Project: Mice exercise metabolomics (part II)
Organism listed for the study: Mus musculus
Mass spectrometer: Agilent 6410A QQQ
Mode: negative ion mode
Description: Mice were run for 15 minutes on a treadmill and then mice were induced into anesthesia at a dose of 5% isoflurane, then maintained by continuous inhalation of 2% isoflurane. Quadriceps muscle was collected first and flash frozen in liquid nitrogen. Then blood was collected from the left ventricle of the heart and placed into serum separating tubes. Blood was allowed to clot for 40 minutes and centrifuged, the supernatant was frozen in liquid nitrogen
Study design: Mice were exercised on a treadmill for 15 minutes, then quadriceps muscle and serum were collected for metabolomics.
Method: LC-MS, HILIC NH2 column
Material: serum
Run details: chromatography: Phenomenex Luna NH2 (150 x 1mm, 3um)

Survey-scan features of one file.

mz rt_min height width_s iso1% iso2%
329.924 18.30 7.2e2 13 - -
172.834 18.31 9.5e2 14 - -
160.845 18.33 2.2e3 35 - -
211.934 18.33 9.8e2 14 - -
189.046 18.35 8.4e2 5 - -
173.962 18.36 1.8e3 8 - -
196.906 18.36 1.5e3 6 - -
270.939 18.36 9.1e2 11 - -
136.895 18.36 9.0e2 14 - -
209.069 18.36 7.9e2 7 - -
327.017 18.36 7.7e2 7 - -
272.885 18.38 1.2e3 18 - -
177.041 18.38 1.1e3 15 - -
59.017 18.38 1.1e3 6 - -
209.939 18.40 2.3e3 7 - -
196.910 18.40 1.4e3 7 - -
268.907 18.40 1.2e3 11 - -
257.929 18.40 1.1e3 16 - -
155.951 18.40 1.0e3 27 - -
293.896 18.40 7.9e2 11 - -
214.919 18.41 1.7e3 9 - -
268.904 18.41 1.1e3 10 - -
338.901 18.41 8.0e2 15 - -
249.040 18.43 2.3e3 24 - -
194.908 18.43 2.3e3 15 - -
199.811 18.43 1.5e3 7 - -
325.021 18.43 1.4e3 15 - -
635.360 18.43 1.3e3 213 - -
248.048 18.43 9.8e2 14 - -
442.870 18.43 9.2e2 18 - -
477.267 18.45 1.3e3 212 31 -
370.869 18.45 8.5e2 6 - -
447.271 18.45 8.4e2 16 - -
134.895 18.46 1.5e3 19 - -
261.060 18.46 1.4e3 22 - -
276.934 18.46 7.9e2 12 - -
515.280 18.46 7.5e2 8 - -
257.820 18.48 1.9e3 8 - -
256.240 18.50 9.4e2 45 - -
141.020 18.50 7.9e2 51 - -
171.142 18.51 8.7e2 37 - -
425.094 18.53 1.9e3 8 28 -
174.061 18.53 8.9e2 27 - -
450.955 18.55 1.3e3 12 - -
642.004 18.55 8.7e2 9 - -
115.079 18.56 9.7e2 58 - -
73.032 18.56 9.7e2 7 - -
85.032 18.58 1.8e3 10 - -
176.047 18.58 1.5e3 9 - -
780.023 18.58 9.5e2 10 - -
820.048 18.58 9.4e2 9 - -
283.267 18.61 2.1e3 36 - -
143.111 18.61 1.1e3 31 - -
285.105 18.63 1.2e3 10 - -
416.107 18.66 2.1e3 7 - -
430.119 18.66 8.9e2 9 - -
89.047 18.66 8.6e2 6 - -
90.022 18.66 8.5e2 7 - -
198.957 18.68 1.2e3 70 - -
411.082 18.68 1.1e3 23 - -
259.820 18.68 1.0e3 9 - -
171.139 18.68 8.4e2 6 - -
161.022 18.68 8.3e2 7 - -
206.971 18.71 2.2e3 6 - -
504.281 18.71 7.9e2 6 - -
134.897 18.73 1.4e3 38 - -
226.945 18.73 8.9e2 11 - -
219.848 18.75 1.6e3 35 - -
290.911 18.76 1.1e3 11 - -
371.975 18.76 8.4e2 7 - -
121.032 18.76 7.9e2 13 - -
310.906 18.78 1.9e3 9 - -
503.282 18.78 1.7e3 12 - -
193.052 18.78 1.0e3 9 - -
270.940 18.78 9.1e2 8 - -
333.803 18.78 7.3e2 37 - -
314.907 18.81 1.5e3 9 - -
257.823 18.83 2.3e3 57 - -
257.929 18.85 1.4e3 18 - -
635.365 18.85 9.8e2 10 59 -
250.987 18.85 8.5e2 12 - -
164.840 18.85 7.7e2 79 - -
337.903 18.86 1.3e3 58 - -
474.844 18.88 8.4e2 20 36 -
177.047 18.88 8.0e2 10 - -
248.978 18.90 2.0e3 6 - -
272.888 18.90 1.3e3 22 - -
211.938 18.90 8.5e2 19 - -
293.893 18.90 7.8e2 20 - -
233.065 18.90 7.2e2 13 - -
162.843 18.91 1.9e3 32 - -
199.808 18.91 1.5e3 57 - -
290.914 18.91 9.4e2 15 - -
283.266 18.93 2.0e3 6 - -
261.062 18.93 1.3e3 6 - -
268.904 18.93 1.0e3 15 - -
166.979 18.93 1.0e3 5 - -
111.011 18.93 7.9e2 18 - -
335.799 18.93 7.6e2 20 - -
294.892 18.93 7.3e2 19 - -
